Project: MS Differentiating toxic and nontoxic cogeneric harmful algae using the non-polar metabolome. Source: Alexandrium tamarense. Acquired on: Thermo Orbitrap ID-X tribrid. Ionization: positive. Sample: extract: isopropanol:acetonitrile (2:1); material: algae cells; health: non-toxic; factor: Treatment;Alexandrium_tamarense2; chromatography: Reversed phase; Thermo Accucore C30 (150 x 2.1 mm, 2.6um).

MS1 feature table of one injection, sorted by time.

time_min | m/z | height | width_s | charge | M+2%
7.15 | 1032.880 | 1.0e6 | 4 | 1 | -
7.15 | 1807.382 | 8.4e5 | 4 | 1 | -
7.15 | 1022.802 | 7.2e5 | 2 | 1 | -
7.15 | 1494.156 | 6.3e5 | 4 | 1 | -
7.15 | 1081.826 | 6.2e5 | 4 | - | -
7.15 | 1014.813 | 4.6e5 | 3 | - | -
7.16 | 1096.852 | 3.6e6 | 4 | 1 | -
7.16 | 684.614 | 2.5e6 | 4 | 1 | -
7.16 | 908.761 | 1.3e6 | 7 | - | -
7.16 | 1519.168 | 1.1e6 | 4 | 1 | 73
7.16 | 891.705 | 1.0e6 | 4 | - | -
7.16 | 880.760 | 7.1e5 | 4 | 1 | -
7.16 | 754.692 | 6.9e5 | 4 | 1 | -
7.16 | 1857.397 | 6.4e5 | 4 | 1 | -
7.16 | 1781.366 | 6.3e5 | 4 | 1 | -
7.16 | 1092.879 | 5.8e5 | 3 | - | -
7.16 | 857.743 | 5.3e5 | 3 | - | -
7.16 | 905.800 | 5.3e5 | 6 | - | -
7.16 | 1052.828 | 5.0e5 | 3 | - | -
7.17 | 982.750 | 1.5e6 | 4 | 1 | -
7.17 | 1006.843 | 1.3e6 | 4 | 1 | -
7.17 | 934.777 | 1.2e6 | 4 | - | -
7.17 | 1729.334 | 1.2e6 | 3 | 1 | -
7.17 | 1756.354 | 1.1e6 | 3 | 1 | 92
7.17 | 1705.331 | 1.0e6 | 3 | 1 | 48
7.17 | 977.742 | 8.9e5 | 5 | - | -
7.17 | 918.755 | 8.5e5 | 4 | - | -
7.17 | 1832.384 | 5.6e5 | 3 | - | -
7.17 | 987.785 | 5.4e5 | 10 | - | -
7.17 | 1703.319 | 4.7e5 | 2 | - | -
7.17 | 1113.878 | 4.6e5 | 2 | 1 | -
7.17 | 891.647 | 4.3e6 | 4 | 1 | -
7.17 | 798.661 | 3.4e6 | 4 | 1 | -
7.17 | 928.760 | 2.8e6 | 6 | 1 | -
7.17 | 787.664 | 2.3e6 | 4 | - | -
7.17 | 718.635 | 1.7e6 | 3 | 1 | -
7.17 | 962.781 | 1.1e6 | 3 | 1 | -
7.17 | 920.734 | 9.9e5 | 4 | 1 | -
7.17 | 891.727 | 8.1e5 | 3 | - | -
7.17 | 933.716 | 7.7e5 | 2 | - | -
7.17 | 1021.862 | 7.1e5 | 4 | - | -
7.17 | 772.645 | 6.8e5 | 3 | - | -
7.17 | 868.735 | 6.6e5 | 8 | - | -
7.17 | 764.656 | 6.3e5 | 7 | - | -
7.17 | 1080.823 | 5.6e5 | 7 | - | -
7.17 | 945.610 | 5.1e5 | 6 | 1 | -
7.17 | 1834.399 | 5.1e5 | 6 | - | -
7.17 | 1008.765 | 4.8e5 | 3 | - | -
7.18 | 888.765 | 3.3e6 | 4 | 1 | 20
7.18 | 942.755 | 1.4e6 | 3 | 1 | -
7.18 | 867.706 | 9.3e5 | 8 | - | -
7.18 | 746.609 | 8.5e5 | 3 | 1 | -
7.18 | 959.731 | 7.5e5 | 6 | - | -
7.18 | 1601.999 | 6.9e5 | 3 | 1 | -
7.18 | 902.717 | 5.5e5 | 12 | 1 | -
7.18 | 765.659 | 5.1e5 | 9 | - | -
7.18 | 958.842 | 5.0e5 | 6 | 1 | -
7.19 | 976.760 | 1.1e6 | 3 | 1 | -
7.19 | 856.740 | 8.2e5 | 4 | - | -
7.19 | 1393.121 | 7.5e5 | 3 | 1 | 55
7.19 | 782.666 | 6.9e5 | 3 | - | -
7.19 | 906.776 | 6.7e5 | 10 | - | -
7.19 | 893.721 | 5.5e5 | 6 | - | -
7.19 | 710.630 | 5.0e5 | 6 | - | -
7.20 | 838.750 | 3.2e6 | 4 | 1 | 17
7.20 | 992.770 | 3.0e6 | 3 | 1 | -
7.20 | 1419.137 | 1.9e6 | 5 | 1 | 49
7.20 | 864.765 | 1.6e6 | 4 | 1 | -
7.20 | 980.791 | 7.4e5 | 5 | 1 | -
7.20 | 986.808 | 7.0e5 | 3 | - | -
7.20 | 944.828 | 4.6e5 | 17 | - | -
7.21 | 969.694 | 4.2e6 | 3 | 1 | 23
7.21 | 1445.153 | 1.4e6 | 4 | 1 | 61
7.21 | 865.689 | 1.1e6 | 4 | 1 | -
7.21 | 1912.446 | 8.7e5 | 3 | - | -
7.21 | 279.159 | 8.1e5 | 26 | - | -
7.21 | 917.721 | 7.8e5 | 7 | 1 | -
7.21 | 1020.801 | 6.9e5 | 3 | 1 | -
7.21 | 1967.418 | 4.7e5 | 3 | - | -
7.22 | 1042.786 | 2.7e6 | 4 | 1 | 40
7.22 | 1230.346 | 1.6e6 | 3 | 1 | 62
7.22 | 992.849 | 1.6e6 | 4 | 1 | 18
7.22 | 1002.755 | 1.3e6 | 3 | 1 | 27
7.22 | 1961.459 | 1.2e6 | 3 | 1 | -
7.22 | 1229.346 | 1.2e6 | 4 | - | -
7.22 | 1070.818 | 5.1e5 | 3 | 1 | -
7.22 | 1964.468 | 5.1e5 | 3 | - | -
7.23 | 922.771 | 3.3e6 | 4 | 1 | 17
7.23 | 926.723 | 3.1e6 | 6 | 1 | 20
7.23 | 1006.865 | 1.1e6 | 4 | 1 | -
7.23 | 736.645 | 6.7e5 | 6 | - | -
7.23 | 790.671 | 4.8e5 | 10 | 1 | -
7.24 | 843.647 | 3.9e6 | 4 | 1 | 21
7.24 | 912.765 | 2.7e6 | 10 | 1 | 30
7.24 | 861.738 | 2.1e6 | 9 | - | -
7.24 | 1835.413 | 8.2e5 | 6 | 1 | -
7.24 | 986.780 | 6.2e5 | 9 | - | -
7.24 | 721.578 | 5.9e5 | 3 | - | -
7.25 | 866.723 | 3.0e6 | 3 | 1 | -
7.25 | 1709.364 | 1.8e6 | 3 | 1 | 70
7.25 | 894.755 | 1.3e6 | 3 | 1 | -
7.25 | 1885.428 | 1.0e6 | 4 | 1 | 102
7.25 | 1861.426 | 8.7e5 | 5 | - | -
7.25 | 744.653 | 8.3e5 | 3 | - | -
7.25 | 880.760 | 7.8e5 | 8 | - | -
7.25 | 1715.324 | 4.9e5 | 3 | 1 | -
7.26 | 867.647 | 3.8e6 | 4 | 1 | -
7.26 | 800.716 | 2.5e6 | 4 | 1 | 15
7.26 | 896.734 | 8.7e5 | 3 | - | -
7.26 | 1739.325 | 6.5e5 | 3 | 1 | -
7.26 | 943.736 | 6.1e5 | 6 | - | -
7.26 | 760.622 | 4.8e5 | 3 | 1 | -
7.26 | 883.722 | 4.8e5 | 3 | - | -
7.26 | 868.709 | 4.6e5 | 6 | - | -
7.27 | 916.739 | 4.0e6 | 3 | 1 | 36
7.27 | 1760.385 | 2.3e6 | 3 | 1 | -
7.27 | 1733.366 | 1.8e6 | 3 | 1 | -
7.27 | 1759.381 | 1.3e6 | 3 | - | -
7.27 | 913.620 | 9.2e5 | 3 | 1 | -
7.27 | 1683.350 | 9.0e5 | 2 | 1 | 87
7.27 | 1708.353 | 8.9e5 | 3 | - | -
7.27 | 369.352 | 6.2e5 | 4 | - | -
7.27 | 845.742 | 5.6e5 | 5 | - | -
7.27 | 458.420 | 5.1e5 | 6 | - | -
7.27 | 1764.337 | 4.9e5 | 3 | - | -
7.27 | 971.847 | 4.7e5 | 7 | - | -
7.27 | 819.708 | 4.7e5 | 3 | - | -
7.28 | 860.734 | 3.7e6 | 9 | - | -
7.28 | 906.812 | 3.1e6 | 4 | 1 | 29
7.28 | 774.661 | 2.4e6 | 6 | 1 | -
7.28 | 920.828 | 1.6e6 | 4 | 1 | -
7.28 | 956.828 | 1.2e6 | 6 | 1 | -
7.28 | 946.749 | 1.1e6 | 3 | 1 | -
7.28 | 930.812 | 1.1e6 | 5 | 1 | -
7.28 | 782.702 | 7.6e5 | 5 | - | -
7.28 | 730.613 | 6.5e5 | 4 | - | -
7.28 | 820.703 | 5.7e5 | 3 | - | -
7.28 | 731.617 | 5.3e5 | 4 | - | -
7.28 | 909.637 | 5.1e5 | 4 | - | -
7.28 | 856.739 | 2.4e6 | 3 | 1 | -
7.28 | 900.708 | 2.3e6 | 13 | 1 | -
7.28 | 1534.153 | 2.3e6 | 3 | 1 | 56
7.28 | 1812.416 | 1.2e6 | 4 | 1 | -
7.28 | 1785.397 | 7.0e5 | 6 | 1 | -
7.28 | 1862.431 | 6.9e5 | 4 | 1 | 105
7.28 | 1407.138 | 6.3e5 | 4 | 1 | -
7.28 | 791.617 | 6.2e5 | 3 | - | -
7.28 | 1243.988 | 5.3e5 | 2 | - | -
7.29 | 1096.852 | 2.3e6 | 4 | 1 | 24
7.29 | 870.755 | 1.4e6 | 4 | 1 | -
7.29 | 893.733 | 1.3e6 | 3 | - | -
7.29 | 832.739 | 1.2e6 | 4 | 1 | -
7.29 | 846.755 | 9.9e5 | 3 | 1 | -
7.29 | 841.690 | 7.8e5 | 4 | 1 | -
7.29 | 1146.942 | 7.6e5 | 3 | 1 | -
7.29 | 698.630 | 7.5e5 | 4 | 1 | -
7.29 | 810.719 | 6.9e5 | 5 | 1 | -
7.29 | 1433.153 | 6.8e5 | 5 | 1 | -
7.29 | 982.786 | 6.0e5 | 4 | - | -
7.29 | 816.687 | 6.0e5 | 9 | 1 | -
7.29 | 1008.858 | 5.8e5 | 7 | - | -
7.29 | 712.645 | 4.6e5 | 3 | - | -
7.30 | 1018.786 | 3.2e6 | 3 | 1 | 29
7.30 | 968.770 | 2.3e6 | 4 | 1 | -
7.30 | 913.711 | 2.2e6 | 4 | - | -
7.30 | 864.766 | 1.5e6 | 4 | - | -
7.30 | 882.755 | 1.4e6 | 5 | 1 | -
7.30 | 1914.463 | 1.2e6 | 3 | 1 | -
7.30 | 890.781 | 1.1e6 | 8 | 1 | 28
7.30 | 896.770 | 1.1e6 | 6 | - | -
7.30 | 1086.818 | 7.7e5 | 3 | 1 | -
7.30 | 1046.818 | 7.2e5 | 3 | 1 | -
7.30 | 1084.852 | 6.3e5 | 3 | - | -
7.30 | 1913.460 | 6.0e5 | 3 | - | -
7.30 | 980.828 | 5.8e5 | 9 | 1 | -
7.30 | 915.783 | 5.5e5 | 4 | - | -
7.30 | 817.632 | 5.2e5 | 4 | - | -
7.30 | 1020.859 | 5.0e5 | 3 | - | -
7.31 | 995.710 | 4.2e6 | 4 | 1 | 26
7.31 | 838.729 | 3.6e6 | 4 | 1 | 20
7.31 | 945.694 | 3.4e6 | 4 | 1 | -
7.31 | 754.635 | 2.4e6 | 3 | 1 | 14
7.31 | 737.608 | 2.3e6 | 3 | 1 | -
7.31 | 1110.849 | 1.7e6 | 3 | 1 | 27
7.31 | 962.781 | 1.0e6 | 6 | - | -
7.31 | 1045.726 | 8.8e5 | 3 | 1 | 25
7.31 | 810.697 | 6.4e5 | 4 | 1 | -
7.31 | 1963.476 | 5.0e5 | 3 | 1 | -
7.31 | 935.753 | 4.7e5 | 4 | - | -
7.32 | 952.739 | 1.5e6 | 4 | 1 | -
7.32 | 1006.843 | 9.0e5 | 4 | - | -
7.32 | 1124.864 | 8.4e5 | 3 | 1 | -
7.32 | 1838.432 | 8.0e5 | 6 | - | -
7.33 | 1402.967 | 2.1e6 | 3 | 1 | 61
7.33 | 1303.364 | 1.3e6 | 3 | 1 | 79
7.33 | 1012.796 | 6.9e5 | 4 | 1 | -
7.33 | 885.839 | 5.7e5 | 3 | - | -
7.34 | 843.706 | 8.5e5 | 8 | - | -
7.34 | 871.823 | 7.4e5 | 4 | 1 | -
7.34 | 1811.413 | 6.7e5 | 4 | - | -
7.34 | 720.650 | 5.8e5 | 3 | - | -
7.34 | 964.797 | 5.3e5 | 6 | - | -
7.34 | 1087.852 | 4.7e5 | 4 | - | -
7.35 | 869.663 | 3.9e6 | 6 | 1 | 22
7.35 | 892.739 | 1.6e6 | 3 | - | -
7.35 | 784.718 | 1.4e6 | 3 | 1 | -
7.35 | 889.769 | 1.1e6 | 12 | - | -
7.35 | 970.786 | 8.6e5 | 5 | - | -
7.35 | 815.693 | 6.3e5 | 3 | - | -
7.35 | 1327.063 | 5.7e5 | 5 | 1 | -
7.35 | 1791.356 | 4.9e5 | 9 | - | -
7.36 | 876.708 | 3.8e6 | 4 | 1 | 20
7.36 | 893.743 | 1.7e6 | 4 | - | -
7.36 | 1761.396 | 1.2e6 | 3 | 1 | -
7.36 | 838.750 | 1.2e6 | 6 | 1 | -
7.36 | 750.661 | 9.5e5 | 3 | 1 | -
7.36 | 1766.352 | 6.7e5 | 3 | 1 | -
7.36 | 1711.379 | 6.0e5 | 3 | - | -
7.36 | 1816.368 | 5.9e5 | 3 | 1 | -
7.36 | 724.645 | 5.6e5 | 5 | - | -
7.36 | 1505.153 | 5.3e5 | 3 | 1 | -
7.37 | 942.755 | 2.7e6 | 3 | - | -
7.37 | 1421.153 | 2.5e6 | 4 | 1 | 46
7.37 | 725.649 | 5.3e5 | 3 | - | -
7.38 | 800.677 | 2.0e6 | 6 | 1 | 24
7.38 | 972.765 | 1.2e6 | 4 | 1 | -
7.38 | 798.676 | 5.4e5 | 3 | - | -
7.38 | 1686.370 | 4.9e5 | 4 | - | -
7.39 | 943.758 | 2.9e6 | 5 | - | -
7.39 | 793.632 | 2.8e6 | 3 | 1 | 29
7.39 | 1473.184 | 2.5e6 | 4 | 1 | 59
7.39 | 816.708 | 2.1e6 | 3 | 1 | 18
7.39 | 882.776 | 1.5e6 | 4 | 1 | 60
7.39 | 846.718 | 1.2e6 | 3 | 1 | -
7.39 | 908.792 | 1.1e6 | 5 | 1 | -
7.39 | 906.776 | 6.5e5 | 4 | 1 | -
7.39 | 898.785 | 6.0e5 | 3 | - | -
7.39 | 844.739 | 5.6e5 | 4 | - | -
7.39 | 869.722 | 4.7e5 | 8 | - | -
7.40 | 1066.786 | 2.4e6 | 3 | 1 | -
7.40 | 971.710 | 1.8e6 | 3 | 1 | 23
7.40 | 888.766 | 1.5e6 | 12 | - | -
7.40 | 958.843 | 5.4e5 | 13 | - | -
7.40 | 978.754 | 3.2e6 | 4 | 1 | 27
7.40 | 1036.833 | 2.4e6 | 8 | 1 | 30
7.40 | 1050.849 | 2.0e6 | 8 | 1 | 22
7.40 | 1612.354 | 6.2e5 | 2 | - | -
7.40 | 916.797 | 4.8e5 | 7 | 1 | -
7.41 | 845.663 | 3.0e6 | 5 | 1 | 25
7.41 | 869.743 | 2.1e6 | 4 | - | -
7.41 | 1661.366 | 7.7e5 | 3 | - | -
7.42 | 946.786 | 2.3e6 | 6 | 1 | -
7.42 | 1405.122 | 1.1e6 | 6 | 1 | 51
7.42 | 868.720 | 1.0e6 | 7 | - | -
7.42 | 932.771 | 9.3e5 | 5 | - | -
7.42 | 911.653 | 9.0e5 | 4 | 1 | -
7.42 | 1663.378 | 7.2e5 | 4 | 1 | 72
7.42 | 1712.385 | 7.2e5 | 4 | - | -
7.42 | 897.838 | 7.1e5 | 3 | - | -
7.42 | 1719.357 | 6.0e5 | 6 | - | -
7.42 | 783.727 | 5.4e5 | 5 | - | -
7.43 | 1713.396 | 2.5e6 | 4 | 1 | 67
7.43 | 1431.137 | 8.5e5 | 5 | 1 | -
7.43 | 1768.367 | 8.3e5 | 6 | 1 | 105
7.43 | 1742.353 | 5.9e5 | 6 | 1 | -
7.44 | 1813.428 | 3.4e6 | 4 | 1 | 86
7.44 | 1787.413 | 3.0e6 | 3 | 1 | 95
7.44 | 776.677 | 3.0e6 | 4 | 1 | 15
7.44 | 1737.397 | 2.0e6 | 4 | 1 | 95
7.44 | 173.448 | 1.5e6 | 4 | - | -
7.44 | 1863.444 | 9.7e5 | 5 | 1 | 99
7.44 | 1818.383 | 9.0e5 | 3 | 1 | 75
7.44 | 1761.397 | 9.0e5 | 3 | 1 | -
7.44 | 1687.380 | 8.7e5 | 6 | 1 | -
7.44 | 1811.413 | 7.1e5 | 3 | 1 | -
7.44 | 818.703 | 6.6e5 | 7 | - | -
7.45 | 810.734 | 1.2e6 | 4 | 1 | -
7.45 | 1837.428 | 1.2e6 | 3 | 1 | -
7.45 | 996.802 | 1.1e6 | 3 | 1 | -
7.45 | 948.765 | 1.0e6 | 4 | 1 | -
7.45 | 1377.383 | 9.1e5 | 4 | 1 | 78
7.45 | 1494.078 | 9.0e5 | 4 | 1 | -
7.45 | 931.750 | 8.5e5 | 4 | - | -
7.45 | 1462.188 | 5.9e5 | 4 | - | -
7.45 | 957.795 | 4.8e5 | 6 | - | -
7.45 | 1850.612 | 4.7e5 | 5 | - | -
7.46 | 945.694 | 3.8e6 | 5 | 1 | 24
7.46 | 958.786 | 3.3e6 | 3 | 1 | -
7.46 | 972.801 | 2.6e6 | 4 | 1 | -
7.46 | 969.774 | 1.9e6 | 4 | - | -
7.46 | 896.770 | 1.6e6 | 7 | 1 | -
7.46 | 782.724 | 1.5e6 | 4 | - | -
7.46 | 988.824 | 1.3e6 | 5 | - | -
7.46 | 796.739 | 8.5e5 | 4 | - | -
7.46 | 847.758 | 7.9e5 | 4 | - | -
7.47 | 1567.038 | 3.9e6 | 4 | 1 | 53
7.47 | 866.781 | 3.2e6 | 4 | 1 | 21
7.47 | 892.796 | 2.2e6 | 3 | 1 | -
7.47 | 1890.462 | 7.6e5 | 3 | 1 | -
7.47 | 998.781 | 5.5e5 | 3 | - | -
7.47 | 1487.200 | 5.0e5 | 8 | 1 | -
7.48 | 808.739 | 1.9e6 | 3 | 1 | -
7.48 | 810.698 | 1.4e6 | 3 | 1 | -
7.48 | 930.746 | 1.2e6 | 6 | - | -
7.48 | 956.791 | 8.8e5 | 7 | - | -
7.48 | 1107.842 | 8.3e5 | 5 | - | -
7.48 | 893.663 | 7.3e5 | 4 | 1 | -
7.48 | 1866.460 | 7.1e5 | 6 | 1 | -
7.48 | 951.763 | 6.7e5 | 6 | - | -
7.48 | 836.713 | 6.5e5 | 4 | 1 | -
7.48 | 1088.864 | 5.9e5 | 3 | - | -
7.48 | 936.860 | 5.4e5 | 3 | - | -
7.48 | 1461.184 | 5.1e5 | 7 | - | -
7.48 | 1845.402 | 4.8e5 | 7 | - | -
7.48 | 1518.077 | 4.6e5 | 7 | - | -
7.49 | 1544.093 | 1.4e6 | 4 | 1 | 73
7.49 | 822.755 | 7.2e5 | 4 | - | -
7.49 | 1409.939 | 4.9e5 | 2 | 1 | -
7.50 | 1062.849 | 3.6e6 | 3 | 1 | 24
7.50 | 764.677 | 3.1e6 | 4 | 1 | 14
7.50 | 786.734 | 2.8e6 | 4 | 1 | 20
7.50 | 898.786 | 2.4e6 | 6 | 1 | 41
7.50 | 873.838 | 2.4e6 | 4 | 1 | 28
7.50 | 970.786 | 1.5e6 | 4 | 1 | -
7.50 | 842.724 | 8.8e5 | 3 | 1 | -
7.50 | 1431.000 | 7.4e5 | 3 | 1 | 66
7.50 | 834.755 | 7.2e5 | 3 | - | -
7.50 | 792.687 | 6.6e5 | 5 | - | -
7.50 | 793.690 | 5.8e5 | 3 | - | -
7.50 | 815.547 | 5.1e5 | 4 | 1 | -
7.50 | 965.800 | 4.7e5 | 5 | - | -
7.51 | 1076.864 | 2.3e6 | 4 | 1 | 39
7.51 | 997.726 | 2.2e6 | 3 | 1 | 21
7.51 | 887.854 | 1.7e6 | 3 | 1 | 25
7.51 | 819.648 | 1.7e6 | 3 | 1 | -
7.51 | 950.802 | 1.6e6 | 3 | 1 | 25
7.51 | 1106.838 | 1.1e6 | 6 | - | -
7.51 | 1020.880 | 1.1e6 | 3 | 1 | -
7.51 | 940.797 | 1.1e6 | 3 | - | -
7.51 | 1591.175 | 9.3e5 | 5 | 1 | 45
7.51 | 1034.896 | 7.4e5 | 2 | 1 | -
7.51 | 1419.138 | 6.3e5 | 3 | 1 | -
7.51 | 848.771 | 5.9e5 | 4 | - | -
7.51 | 478.389 | 3.9e6 | 34 | 1 | -
7.51 | 734.587 | 5.8e5 | 3 | - | -
7.51 | 750.661 | 5.5e5 | 3 | - | -
7.52 | 895.758 | 2.5e6 | 4 | - | -
7.53 | 937.870 | 3.6e6 | 3 | 1 | 23
7.53 | 976.833 | 3.5e6 | 4 | 1 | 30
7.53 | 894.756 | 2.2e6 | 4 | 1 | -
7.53 | 922.786 | 1.7e6 | 4 | - | -
7.53 | 897.695 | 1.5e6 | 4 | - | -
7.53 | 948.713 | 1.4e6 | 7 | - | -
7.53 | 920.770 | 1.1e6 | 3 | - | -
7.53 | 1797.404 | 7.5e5 | 3 | 1 | -
7.54 | 1765.429 | 3.5e6 | 4 | 1 | 86
7.54 | 970.786 | 2.1e6 | 4 | - | -
7.54 | 1791.443 | 1.8e6 | 3 | 1 | 110
7.54 | 945.775 | 1.8e6 | 6 | - | -
7.54 | 960.859 | 1.6e6 | 5 | 1 | 25
7.54 | 1444.062 | 1.5e6 | 4 | 1 | 59
7.54 | 1770.384 | 1.1e6 | 4 | 1 | 95
7.54 | 948.859 | 8.5e5 | 5 | - | -
7.54 | 908.771 | 6.2e5 | 4 | 1 | -
7.55 | 945.764 | 4.2e6 | 7 | - | -
7.55 | 1815.444 | 2.8e6 | 3 | 1 | 107
7.55 | 1841.459 | 1.7e6 | 3 | 1 | 94
7.55 | 934.843 | 1.6e6 | 5 | 1 | -
7.55 | 1028.855 | 1.5e6 | 4 | 1 | -
7.55 | 974.875 | 8.3e5 | 5 | 1 | -
7.55 | 1820.399 | 7.9e5 | 2 | 1 | -
7.55 | 1819.462 | 5.2e5 | 4 | - | -
7.55 | 989.682 | 5.0e5 | 5 | - | -
7.56 | 980.770 | 2.4e6 | 5 | 1 | -
7.56 | 1868.478 | 8.6e5 | 4 | - | -
7.56 | 1720.368 | 7.2e5 | 3 | - | -
7.56 | 1229.972 | 6.7e5 | 4 | - | -
7.56 | 338.342 | 6.4e5 | 14 | - | -
7.56 | 937.669 | 5.7e5 | 3 | 1 | -
7.56 | 372.319 | 4.7e5 | 8 | - | -
7.57 | 1044.802 | 1.7e6 | 4 | - | -
7.57 | 1639.380 | 1.3e6 | 4 | 1 | 76
7.57 | 1694.352 | 1.1e6 | 4 | 1 | 58
7.57 | 880.730 | 9.0e5 | 5 | - | -
7.57 | 545.457 | 5.3e5 | 3 | - | -
7.57 | 1501.216 | 5.0e5 | 4 | 1 | -
7.58 | 1613.365 | 3.0e6 | 3 | 1 | 54
7.58 | 1739.412 | 3.0e6 | 3 | 1 | 68
7.58 | 1689.397 | 2.8e6 | 4 | 1 | 89
7.58 | 848.734 | 2.6e6 | 4 | 1 | 22
7.58 | 1045.805 | 1.8e6 | 4 | 1 | -
7.58 | 1470.077 | 1.6e6 | 5 | 1 | 60
7.58 | 846.755 | 1.2e6 | 3 | 1 | -
7.58 | 1563.350 | 1.2e6 | 3 | 1 | 68
7.58 | 1587.350 | 1.2e6 | 3 | 1 | 59
7.58 | 1475.200 | 1.1e6 | 3 | 1 | 73
7.58 | 1451.403 | 9.8e5 | 3 | 1 | 101
7.58 | 1026.812 | 8.4e5 | 3 | - | -
7.58 | 1713.397 | 7.5e5 | 3 | 1 | -
7.58 | 1744.368 | 6.0e5 | 3 | 1 | -
